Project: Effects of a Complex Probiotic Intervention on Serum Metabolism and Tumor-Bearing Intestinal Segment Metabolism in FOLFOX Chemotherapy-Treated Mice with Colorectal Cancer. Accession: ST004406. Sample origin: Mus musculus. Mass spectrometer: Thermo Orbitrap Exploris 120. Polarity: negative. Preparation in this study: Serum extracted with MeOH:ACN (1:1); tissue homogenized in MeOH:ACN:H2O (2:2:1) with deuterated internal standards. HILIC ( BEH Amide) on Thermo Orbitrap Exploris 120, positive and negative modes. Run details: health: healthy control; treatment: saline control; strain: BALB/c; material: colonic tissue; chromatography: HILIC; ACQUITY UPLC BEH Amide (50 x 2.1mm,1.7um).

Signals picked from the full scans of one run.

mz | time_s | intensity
213.066 | 100 | 1.7e5
296.099 | 100 | 1.6e5
372.001 | 100 | 1.5e5
195.932 | 100 | 1.4e5
234.975 | 100 | 1.2e5
297.242 | 100 | 1.2e5
206.974 | 100 | 1.1e5
561.168 | 101 | 8.0e5
792.583 | 101 | 6.9e5
177.040 | 101 | 5.3e5
380.027 | 101 | 3.9e5
441.239 | 101 | 3.4e5
767.567 | 101 | 2.8e5
383.075 | 101 | 2.2e5
72.009 | 101 | 2.0e5
185.021 | 101 | 1.3e5
164.071 | 101 | 1.2e5
95.976 | 101 | 1.2e5
468.259 | 101 | 1.1e5
399.070 | 101 | 1.1e5
151.039 | 102 | 1.1e6
790.570 | 102 | 1.1e6
789.610 | 102 | 8.2e5
112.985 | 102 | 8.1e5
546.391 | 102 | 5.5e5
107.050 | 102 | 4.4e5
102.019 | 102 | 3.5e5
143.991 | 102 | 2.8e5
351.083 | 102 | 2.7e5
429.061 | 102 | 2.6e5
235.973 | 102 | 2.5e5
124.040 | 102 | 2.2e5
401.085 | 102 | 2.1e5
420.124 | 102 | 1.9e5
358.080 | 102 | 1.9e5
142.050 | 102 | 1.7e5
179.037 | 102 | 1.3e5
404.086 | 102 | 1.3e5
848.526 | 102 | 1.3e5
434.238 | 102 | 1.2e5
405.263 | 102 | 1.1e6
115.040 | 102 | 1.1e6
73.029 | 102 | 6.9e5
822.511 | 102 | 4.6e5
865.505 | 102 | 3.7e5
159.029 | 102 | 3.5e5
687.546 | 102 | 2.9e5
99.006 | 102 | 2.7e5
795.493 | 102 | 2.5e5
1000.634 | 102 | 2.5e5
253.048 | 102 | 2.4e5
454.118 | 102 | 2.4e5
202.025 | 102 | 2.3e5
211.027 | 102 | 2.0e5
452.102 | 102 | 2.0e5
404.116 | 102 | 1.8e5
1027.652 | 102 | 1.7e5
811.467 | 102 | 1.7e5
236.991 | 102 | 1.6e5
148.043 | 102 | 1.5e5
233.042 | 102 | 1.5e5
813.466 | 102 | 1.4e5
187.097 | 102 | 1.4e5
214.108 | 102 | 1.4e5
226.071 | 102 | 1.3e5
820.496 | 102 | 1.3e5
148.040 | 102 | 1.2e5
118.014 | 102 | 1.1e5
800.589 | 103 | 1.1e6
154.050 | 103 | 6.8e5
159.056 | 103 | 6.7e5
805.599 | 103 | 6.1e5
849.530 | 103 | 5.2e5
453.153 | 103 | 4.9e5
838.484 | 103 | 3.1e5
203.022 | 103 | 3.0e5
84.951 | 103 | 2.9e5
119.034 | 103 | 2.5e5
81.949 | 103 | 2.4e5
544.375 | 103 | 2.4e5
327.133 | 103 | 2.2e5
846.559 | 103 | 2.2e5
798.574 | 103 | 2.2e5
172.957 | 103 | 2.2e5
532.375 | 103 | 2.0e5
158.060 | 103 | 2.0e5
786.575 | 103 | 1.8e5
835.512 | 103 | 1.8e5
158.988 | 103 | 1.5e5
775.595 | 103 | 1.5e5
417.080 | 103 | 1.4e5
344.095 | 103 | 1.2e5
178.050 | 103 | 1.2e5
484.129 | 103 | 1.1e5
81.273 | 103 | 1.0e5
762.539 | 104 | 1.3e6
735.518 | 104 | 1.2e6
366.134 | 104 | 1.1e6
84.620 | 104 | 7.2e5
843.585 | 104 | 5.4e5
803.588 | 104 | 5.3e5
630.374 | 104 | 4.0e5
184.061 | 104 | 3.4e5
859.555 | 104 | 3.0e5
84.732 | 104 | 2.9e5
819.539 | 104 | 2.5e5
152.071 | 104 | 2.2e5
723.519 | 104 | 1.9e5
862.532 | 104 | 1.8e5
845.556 | 104 | 1.7e5
837.595 | 104 | 1.6e5
633.350 | 104 | 1.6e5
166.050 | 104 | 1.2e5
155.001 | 104 | 1.3e6
747.563 | 104 | 6.4e5
813.540 | 104 | 5.1e5
569.355 | 104 | 3.7e5
750.538 | 104 | 2.4e5
542.337 | 104 | 1.9e5
604.295 | 104 | 1.5e5
264.097 | 104 | 1.5e5
110.975 | 105 | 1.5e6
566.379 | 105 | 1.0e6
629.319 | 105 | 8.5e5
709.503 | 105 | 2.4e5
628.324 | 105 | 2.4e5
154.947 | 105 | 1.7e5
179.055 | 105 | 1.4e5
187.040 | 105 | 1.3e5
88.012 | 105 | 1.2e5
578.299 | 105 | 1.4e6
733.547 | 105 | 7.5e5
607.334 | 105 | 5.2e5
566.344 | 105 | 4.8e5
146.027 | 105 | 4.5e5
604.323 | 105 | 4.2e5
646.366 | 105 | 3.9e5
666.468 | 105 | 3.8e5
893.551 | 105 | 3.7e5
138.055 | 105 | 3.4e5
603.376 | 105 | 3.2e5
516.343 | 105 | 3.2e5
753.428 | 105 | 2.9e5
641.352 | 105 | 2.7e5
183.027 | 105 | 2.5e5
379.098 | 105 | 2.1e5
218.005 | 105 | 2.1e5
148.007 | 105 | 1.9e5
119.016 | 105 | 1.7e5
644.353 | 105 | 1.6e5
905.515 | 106 | 8.3e5
478.329 | 106 | 7.4e5
277.064 | 106 | 6.4e5
88.004 | 106 | 5.4e5
281.610 | 106 | 4.7e5
552.364 | 106 | 4.2e5
371.242 | 106 | 3.5e5
585.350 | 106 | 2.9e5
199.087 | 106 | 2.8e5
485.090 | 106 | 2.5e5
895.566 | 106 | 2.2e5
174.991 | 106 | 1.9e5
97.040 | 106 | 1.4e5
363.103 | 106 | 1.3e5
582.373 | 107 | 1.4e6
727.411 | 107 | 1.4e6
583.335 | 107 | 9.6e5
577.359 | 107 | 7.9e5
869.551 | 107 | 7.9e5
562.349 | 107 | 7.4e5
193.001 | 107 | 6.7e5
546.315 | 107 | 6.6e5
556.315 | 107 | 6.0e5
620.351 | 107 | 5.6e5
584.374 | 107 | 4.6e5
549.290 | 107 | 4.6e5
664.452 | 107 | 4.4e5
325.062 | 107 | 3.6e5
969.662 | 107 | 3.5e5
1007.642 | 107 | 3.5e5
562.290 | 107 | 3.4e5
434.237 | 107 | 2.2e5
219.174 | 107 | 2.1e5
360.158 | 107 | 1.7e5
125.035 | 107 | 1.2e5
149.045 | 107 | 1.1e5
909.545 | 107 | 1.5e6
526.294 | 107 | 1.3e6
911.558 | 107 | 8.4e5
547.274 | 107 | 7.7e5
527.309 | 107 | 7.1e5
907.528 | 107 | 6.2e5
867.536 | 107 | 6.1e5
563.248 | 107 | 6.0e5
656.337 | 107 | 4.7e5
520.256 | 107 | 4.6e5
638.437 | 107 | 4.2e5
949.598 | 107 | 4.2e5
536.229 | 107 | 3.1e5
423.153 | 107 | 3.1e5
